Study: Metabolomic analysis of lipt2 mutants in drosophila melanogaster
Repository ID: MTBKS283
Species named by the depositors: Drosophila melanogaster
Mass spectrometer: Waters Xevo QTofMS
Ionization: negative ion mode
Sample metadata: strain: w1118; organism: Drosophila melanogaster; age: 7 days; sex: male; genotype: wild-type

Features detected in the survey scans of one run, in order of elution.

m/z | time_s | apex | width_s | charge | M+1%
255.246 | 1168 | 2.0e0 | 6 | - | -
142.020 | 1170 | 1.0e1 | 9 | - | -
128.962 | 1171 | 9.1e0 | 9 | - | -
105.021 | 1171 | 4.1e0 | 10 | - | -
219.012 | 1171 | 2.0e0 | 6 | - | -
284.981 | 1172 | 5.1e0 | 6 | - | -
121.032 | 1174 | 3.0e0 | 6 | - | -
60.019 | 1176 | 7.1e0 | 8 | - | -
128.958 | 1179 | 6.1e0 | 5 | - | -
242.967 | 1181 | 1.3e1 | 10 | - | -
89.018 | 1183 | 4.1e0 | 4 | - | -
128.961 | 1184 | 3.0e0 | 6 | - | -
244.964 | 1191 | 1.0e1 | 8 | - | -
203.985 | 1191 | 4.1e0 | 2 | - | -
168.838 | 1193 | 2.0e0 | 4 | - | -
218.001 | 1195 | 1.2e1 | 6 | - | -
158.991 | 1197 | 6.1e0 | 4 | - | -
116.972 | 1197 | 3.3e0 | 4 | - | -
